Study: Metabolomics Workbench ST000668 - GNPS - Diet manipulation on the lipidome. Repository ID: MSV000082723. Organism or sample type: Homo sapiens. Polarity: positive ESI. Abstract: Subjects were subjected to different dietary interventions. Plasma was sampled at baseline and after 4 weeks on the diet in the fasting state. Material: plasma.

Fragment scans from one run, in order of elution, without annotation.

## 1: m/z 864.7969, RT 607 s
88.114,360
535.467,67
551.500,91
559.469,62
561.484,47
573.482,57
575.499,76
577.515,103
768.708,52
832.732,467
835.739,222
838.686,172
838.779,82
864.794,1000

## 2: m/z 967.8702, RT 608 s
88.113,314
89.116,28
575.500,35
875.704,114
901.719,1000
940.823,533
954.747,50
954.839,322

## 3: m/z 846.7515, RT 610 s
263.236,91
547.465,749
549.481,1000
551.013,40
551.503,60
573.481,830
575.496,937
577.512,55
601.511,675
603.527,62
811.710,70
829.720,364
844.036,68
846.743,635

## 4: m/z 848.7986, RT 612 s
547.470,95
548.474,312
549.481,594
550.489,858
551.492,873
573.486,200
574.489,757
575.493,1000
576.504,620
577.507,715
602.521,259
603.524,371
825.689,385
831.731,287

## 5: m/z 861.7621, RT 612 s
548.472,297
549.480,537
550.488,848
551.491,840
573.482,181
574.487,680
575.493,1000
576.503,607
577.506,721
602.516,301
603.520,406
831.728,114
848.755,840
861.759,738

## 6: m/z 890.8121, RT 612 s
88.113,239
575.499,38
577.513,70
579.532,113
587.498,72
589.515,70
599.498,45
603.528,43
861.757,43
867.744,58
873.748,36
884.764,531
887.774,567
890.809,1000

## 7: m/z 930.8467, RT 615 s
88.113,29
102.128,193
239.235,20
263.236,34
313.270,26
549.483,45
573.482,318
575.499,1000
577.513,278
599.498,778
601.513,145
837.726,25
855.738,78
930.839,764

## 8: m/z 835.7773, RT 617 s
535.470,260
536.473,304
537.485,676
538.489,765
548.472,136
549.486,233
550.489,272
561.485,767
562.490,1000
563.501,299
564.504,361
575.502,608
576.505,812
590.519,160

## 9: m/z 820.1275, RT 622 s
495.438,26
523.470,1000
551.501,435
796.734,574

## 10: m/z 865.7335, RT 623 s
561.484,213
563.500,359
565.516,50
573.484,65
575.498,194
577.516,29
587.500,236
589.514,60
601.516,171
603.529,40
827.701,29
842.824,21
843.735,55
860.763,1000

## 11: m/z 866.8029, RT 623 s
88.113,79
561.482,139
563.500,245
565.511,35
573.481,54
575.500,160
577.512,30
587.499,209
589.513,61
601.516,157
603.531,35
843.738,70
860.763,1000
866.809,244

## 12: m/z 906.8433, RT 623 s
102.129,370
561.485,126
563.500,180
575.499,98
587.497,138
589.512,42
601.514,88
843.735,53
860.763,898
865.720,406
865.782,159
866.724,339
866.805,422
906.838,1000

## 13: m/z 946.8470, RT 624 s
88.113,429
89.117,81
116.143,145
563.500,56
575.498,43
587.502,55
601.512,49
860.762,348
865.716,174
865.775,51
866.722,172
866.805,193
906.749,1000
906.838,744

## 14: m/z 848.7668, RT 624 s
263.236,73
313.273,72
547.469,67
549.482,1000
551.498,883
575.497,994
576.506,68
577.066,86
577.252,53
577.512,633
603.530,275
831.738,120
846.051,61
848.760,681

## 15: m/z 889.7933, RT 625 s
59.063,105
575.502,122
577.517,53
587.502,156
589.515,281
591.529,93
599.501,139
601.514,127
613.517,76
853.720,819
868.843,76
869.753,106
886.780,1000
889.791,845

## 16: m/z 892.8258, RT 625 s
88.114,164
575.500,51
587.499,61
589.513,109
590.519,37
591.528,49
599.500,56
601.514,68
853.722,333
868.843,35
869.753,34
886.781,430
889.790,1000
892.825,550

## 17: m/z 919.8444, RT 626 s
88.114,140
612.883,28
613.889,430
614.893,1000
615.896,451
853.721,77
886.780,96
889.792,220
892.746,34
892.824,255
919.846,732

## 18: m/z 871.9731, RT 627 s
135.116,22
551.507,48
575.500,414
577.515,398
601.516,1000
784.585,22

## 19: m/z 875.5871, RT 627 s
263.236,69
552.503,60
574.487,47
575.497,895
576.501,759
577.512,821
578.516,640
601.513,1000
602.517,819
603.532,99
604.531,159
840.746,69
858.755,388
872.980,68

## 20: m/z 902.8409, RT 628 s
577.510,59
578.519,69
579.522,62
600.503,64
601.514,336
602.518,853
603.523,1000
604.535,532
605.538,575
628.535,91
629.539,119
867.765,43
879.733,167
885.776,363

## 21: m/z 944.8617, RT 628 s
88.114,225
610.868,29
611.875,138
612.882,122
613.888,43
902.797,6
915.326,27
915.802,90
916.333,192
941.818,7
944.856,1000

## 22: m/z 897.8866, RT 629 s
535.468,27
537.486,521
549.485,170
551.499,248
563.501,1000
565.515,97
577.516,446
591.531,76
836.765,798

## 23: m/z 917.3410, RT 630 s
591.532,20
601.517,43
603.532,33
611.878,40
612.883,555
613.891,294
614.893,22
627.532,14
894.858,32
912.798,104
913.313,17
917.340,1000

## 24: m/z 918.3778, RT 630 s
611.876,22
612.883,188
613.888,1000
614.895,112

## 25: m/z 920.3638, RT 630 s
88.113,28
612.883,84
613.890,1000
614.894,409
615.896,383
918.349,424
920.356,917

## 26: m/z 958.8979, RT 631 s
88.113,53
102.129,518
613.889,291
614.891,444
615.895,541
616.901,21
918.348,111
920.353,1000
920.858,135

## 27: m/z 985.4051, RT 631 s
88.114,21
102.129,55
613.889,52
614.891,90
615.896,103
918.354,33
920.354,275
920.856,45
958.785,22
958.873,1000
959.382,24
985.410,102

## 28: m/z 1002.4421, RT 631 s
102.128,65
613.888,36
614.893,82
615.891,89
918.341,29
920.352,235
920.861,45
958.872,1000
959.379,27
984.897,32
985.406,187
985.894,224
1002.441,230

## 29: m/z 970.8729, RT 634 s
88.113,145
561.484,16
563.499,289
565.515,134
575.500,146
577.516,154
589.515,295
591.532,43
603.530,85
845.754,12
862.778,581
953.812,14
970.872,1000

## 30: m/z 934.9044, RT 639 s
102.128,140
339.286,23
341.302,24
577.514,100
579.528,21
603.529,74
605.546,327
625.514,107
627.530,217
629.544,29
653.545,101
909.782,126
926.810,1000

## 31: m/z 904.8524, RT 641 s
575.499,55
577.510,62
601.514,178
602.519,221
603.527,717
604.535,676
605.539,1000
606.550,197
607.554,245
629.545,65
630.548,67
631.555,116
887.790,110
902.808,66

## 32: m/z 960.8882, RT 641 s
102.129,253
577.510,34
601.513,45
602.518,148
603.525,296
604.532,461
605.538,521
606.549,141
607.552,164
630.549,45
631.552,81
887.787,63
904.816,1000
960.886,827

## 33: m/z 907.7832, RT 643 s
537.485,114
551.500,294
565.516,655
579.530,96
603.531,30
606.544,22
625.511,50
838.626,32
838.779,1000
904.869,35

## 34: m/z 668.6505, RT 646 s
147.117,21
161.132,25
369.351,375
370.355,1000
371.358,725

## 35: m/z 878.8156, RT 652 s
551.499,48
577.513,829
579.528,736
605.544,868
607.558,20
861.782,25
875.992,29
878.806,1000

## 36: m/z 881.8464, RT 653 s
551.497,60
552.500,73
577.514,819
578.517,117
579.528,1000
580.528,292
581.537,201
582.540,141
605.545,918
606.549,110
607.553,299
608.558,289
878.808,199

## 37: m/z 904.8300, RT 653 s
265.251,16
575.499,65
577.514,169
579.528,26
603.528,678
605.543,773
607.559,178
631.560,267
883.761,83
887.797,41
901.926,22
904.820,1000

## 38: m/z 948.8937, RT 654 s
88.113,154
575.497,59
577.515,151
579.529,23
603.530,701
605.545,1000
607.559,162
631.559,242
904.823,405
948.887,671

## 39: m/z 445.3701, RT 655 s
139.076,22
149.095,46
161.132,29
163.111,77
165.090,318
175.111,30
177.091,61
191.106,48
203.106,25
205.120,55
219.139,39
369.350,694
399.357,21
429.369,1000

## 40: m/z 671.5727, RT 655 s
165.092,80
205.121,40
303.229,44
369.350,768
370.355,255
371.356,305
372.353,60
372.368,34
401.339,35
429.370,1000
445.365,151
478.384,263
492.398,187
671.569,573

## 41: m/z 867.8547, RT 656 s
253.252,20
579.529,1000
580.533,999
865.028,20

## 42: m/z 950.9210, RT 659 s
102.128,103
871.763,458
936.798,271
936.886,1000

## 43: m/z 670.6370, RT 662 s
147.117,24
161.132,27
369.351,674
370.354,1000
371.358,671
642.614,52
670.637,346

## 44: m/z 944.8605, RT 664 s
184.073,63
573.482,20
575.500,62
577.513,22
601.515,50
603.530,43
645.576,126
647.591,112
649.608,21
671.591,81
758.563,892
857.731,95
927.828,29
944.854,1000

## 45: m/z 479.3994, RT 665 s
88.113,178
89.117,36
163.111,33
165.091,166
177.090,29
191.105,29
205.122,36
219.138,21
391.277,33
429.371,1000
479.393,65

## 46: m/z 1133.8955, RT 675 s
453.332,39
454.339,45
599.500,16
631.466,60
685.550,11
685.608,13
687.623,28
701.542,57
703.558,51
965.788,143
967.861,15
984.888,163
1101.913,15
1133.904,1000

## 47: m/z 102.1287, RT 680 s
57.073,9
58.067,32
60.047,424
60.083,310
74.099,18
102.129,1000

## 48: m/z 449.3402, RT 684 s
59.063,841
149.023,450
177.008,79
177.043,320
195.018,404
195.053,374
219.056,479
219.088,307
237.065,365
237.100,224
279.092,1000
279.149,192
279.214,73
449.339,262

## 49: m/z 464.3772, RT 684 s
74.098,384
149.022,163
195.016,181
209.076,167
218.065,156
219.057,589
219.090,243
237.063,234
237.098,303
279.095,1000
279.148,312
279.210,122
449.338,529
464.372,280

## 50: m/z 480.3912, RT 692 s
88.113,64
89.117,27
149.023,1000
167.034,121
191.069,44
209.080,59
279.159,90
391.284,271
480.395,38

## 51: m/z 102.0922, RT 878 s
58.068,81
60.047,1000
60.084,933
74.098,33
102.092,490

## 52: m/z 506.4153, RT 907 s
88.112,157
116.143,1000
506.417,612

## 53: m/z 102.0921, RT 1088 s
60.047,1000
60.083,376
102.092,183

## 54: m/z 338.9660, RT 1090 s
177.006,345
195.017,980
208.965,102
219.051,140
237.026,427
237.063,663
250.974,122
256.137,94
274.969,137
279.073,602
279.110,394
292.984,1000
335.029,389
338.967,521
